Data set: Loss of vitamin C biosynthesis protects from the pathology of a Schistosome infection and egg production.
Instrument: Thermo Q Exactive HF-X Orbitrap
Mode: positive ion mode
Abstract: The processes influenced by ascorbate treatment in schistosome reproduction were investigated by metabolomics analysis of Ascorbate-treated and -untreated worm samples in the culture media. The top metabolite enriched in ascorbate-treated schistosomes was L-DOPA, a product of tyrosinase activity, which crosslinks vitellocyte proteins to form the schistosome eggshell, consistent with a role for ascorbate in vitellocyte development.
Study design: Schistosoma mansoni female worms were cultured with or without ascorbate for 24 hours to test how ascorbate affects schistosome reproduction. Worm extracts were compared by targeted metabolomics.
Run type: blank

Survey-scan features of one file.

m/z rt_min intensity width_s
429.087 1.08 1.2e6 4
297.081 1.08 7.4e5 9
81.070 1.10 1.4e6 12
123.116 1.10 1.4e6 12
272.257 1.10 1.3e6 14
121.101 1.10 1.2e6 7
209.189 1.10 1.0e6 8
93.070 1.10 1.0e6 10
125.096 1.10 9.4e5 14
654.329 1.10 8.5e5 7
115.075 1.10 8.5e5 6
122.081 1.10 8.2e5 16
113.059 1.10 7.6e5 10
300.289 1.10 7.1e5 14
296.257 1.10 6.8e5 10
686.503 1.10 6.3e5 9
714.535 1.10 6.0e5 6
253.215 1.10 5.9e5 11
756.544 1.10 5.1e5 7
188.128 1.10 4.7e5 9
700.482 1.10 4.5e5 7
110.104 1.10 4.3e5 12
758.220 1.10 3.5e5 7
608.470 1.10 3.5e5 5
656.454 1.10 3.3e5 7
85.065 1.10 3.2e5 5
706.456 1.12 1.4e6 9
684.200 1.12 1.3e6 7
586.377 1.12 1.2e6 10
460.149 1.12 1.1e6 12
590.423 1.12 1.0e6 6
546.398 1.12 9.4e5 5
634.450 1.12 9.0e5 10
121.064 1.12 8.2e5 9
674.430 1.12 8.1e5 9
153.090 1.12 8.0e5 13
722.503 1.12 7.6e5 6
712.519 1.12 7.2e5 7
668.491 1.12 7.2e5 6
502.371 1.12 7.2e5 6
642.476 1.12 6.5e5 7
464.356 1.12 6.5e5 6
744.507 1.12 5.9e5 8
381.260 1.12 5.8e5 10
718.456 1.12 5.7e5 9
620.435 1.12 5.5e5 6
599.388 1.12 5.5e5 6
652.496 1.12 5.3e5 8
624.467 1.12 5.0e5 6
766.528 1.12 4.8e5 7
444.221 1.12 4.7e5 8
696.523 1.12 4.7e5 9
458.346 1.12 4.6e5 9
740.549 1.12 4.5e5 7
576.409 1.12 4.4e5 8
374.216 1.12 4.4e5 9
626.482 1.12 4.4e5 5
788.534 1.12 4.3e5 7
280.174 1.12 4.2e5 5
354.335 1.12 4.1e5 6
598.450 1.12 3.7e5 6
454.299 1.12 3.7e5 8
398.240 1.12 3.7e5 6
471.304 1.12 3.4e5 8
263.148 1.12 3.4e5 5
628.191 1.12 3.3e5 9
223.168 1.12 3.2e5 5
215.102 1.12 3.2e5 6
397.234 1.12 3.1e5 6
227.200 1.12 3.1e5 7
295.226 1.12 2.5e5 7
370.294 1.12 2.3e5 7
199.132 1.14 1.5e6 6
209.153 1.14 1.5e6 14
542.351 1.14 1.2e6 8
607.388 1.14 1.2e6 9
300.180 1.14 1.1e6 12
267.122 1.14 9.4e5 9
498.326 1.14 9.3e5 12
341.268 1.14 8.6e5 6
87.044 1.14 8.5e5 7
486.325 1.14 8.3e5 9
111.080 1.14 8.0e5 14
149.132 1.14 7.7e5 8
294.242 1.14 5.7e5 8
178.086 1.14 5.3e5 11
233.174 1.14 4.9e5 9
331.129 1.14 4.8e5 6
300.197 1.14 4.7e5 10
352.320 1.14 4.6e5 11
230.174 1.14 4.2e5 8
220.206 1.14 3.8e5 8
139.111 1.14 3.7e5 11
256.226 1.14 3.2e5 7
227.127 1.14 2.7e5 8
198.185 1.16 1.5e6 11
97.065 1.16 1.1e6 12
243.182 1.16 8.1e5 12
267.179 1.16 7.9e5 11
119.085 1.16 7.5e5 14
330.190 1.16 6.5e5 12
425.135 1.16 6.5e5 9
297.241 1.16 6.2e5 11
137.096 1.16 6.2e5 7
211.132 1.16 5.6e5 12
130.159 1.16 5.0e5 9
165.091 1.16 4.6e5 15
153.127 1.16 4.6e5 9
298.273 1.16 3.4e5 8
194.117 1.16 3.3e5 8
227.183 1.16 3.3e5 6
127.075 1.16 2.9e5 6
178.122 1.16 2.8e5 6
551.327 1.16 2.8e5 5
83.085 1.16 2.8e5 10
630.403 1.17 1.4e6 11
102.091 1.17 1.2e6 15
73.065 1.17 1.0e6 9
587.381 1.17 7.5e5 8
104.107 1.17 7.3e5 18
140.010 1.17 7.2e5 14
251.184 1.17 7.1e5 8
210.169 1.17 5.7e5 10
135.080 1.17 5.6e5 10
175.148 1.17 5.5e5 10
371.046 1.17 5.1e5 9
750.483 1.17 5.1e5 9
274.164 1.17 5.0e5 6
279.231 1.17 4.8e5 10
208.169 1.17 4.7e5 9
420.200 1.17 4.2e5 5
332.206 1.17 4.1e5 8
331.230 1.17 4.0e5 10
197.153 1.17 3.7e5 9
818.586 1.17 3.6e5 7
346.221 1.17 3.6e5 7
277.215 1.17 3.6e5 11
197.117 1.17 3.3e5 7
244.154 1.17 3.2e5 9
685.434 1.17 3.1e5 11
432.257 1.19 1.5e6 7
283.116 1.19 1.2e6 12
224.185 1.19 1.2e6 7
79.990 1.19 1.2e6 6
80.049 1.19 1.1e6 14
144.982 1.19 1.0e6 12
810.598 1.19 9.4e5 8
786.598 1.19 8.4e5 9
806.566 1.19 6.1e5 9
842.587 1.19 5.5e5 8
214.090 1.19 5.0e5 14
670.507 1.19 5.0e5 9
158.154 1.19 4.8e5 6
72.081 1.19 4.7e5 24
167.106 1.19 4.6e5 8
105.042 1.19 4.4e5 9
109.064 1.19 4.0e5 12
730.527 1.19 4.0e5 9
524.357 1.19 3.7e5 7
419.168 1.19 3.3e5 5
183.101 1.19 3.2e5 9
184.169 1.19 3.2e5 7
840.572 1.19 2.9e5 6
161.132 1.19 2.8e5 10
758.566 1.21 1.6e6 10
734.450 1.21 1.5e6 11
119.049 1.21 1.4e6 10
211.169 1.21 1.3e6 9
193.158 1.21 1.2e6 8
289.161 1.21 1.1e6 10
421.258 1.21 1.1e6 7
778.478 1.21 9.9e5 5
782.567 1.21 8.2e5 10
341.148 1.21 8.2e5 12
166.097 1.21 7.3e5 10
808.583 1.21 6.7e5 8
237.184 1.21 6.2e5 10
133.101 1.21 5.9e5 10
89.059 1.21 5.9e5 16
285.123 1.21 5.8e5 6
229.140 1.21 5.8e5 7
409.161 1.21 5.8e5 9
192.138 1.21 5.2e5 7
858.583 1.21 4.6e5 6
273.167 1.21 4.3e5 9
99.080 1.21 4.3e5 10
193.122 1.21 4.0e5 12
814.555 1.21 4.0e5 8
541.337 1.21 3.9e5 11
251.164 1.21 3.8e5 8
616.386 1.21 3.8e5 9
171.101 1.21 3.7e5 16
217.161 1.23 1.5e6 10
124.087 1.23 1.3e6 5
225.397 1.23 8.8e5 15
214.179 1.23 8.4e5 9
716.432 1.23 8.3e5 10
286.273 1.23 7.6e5 11
146.980 1.23 7.5e5 12
195.137 1.23 7.4e5 14
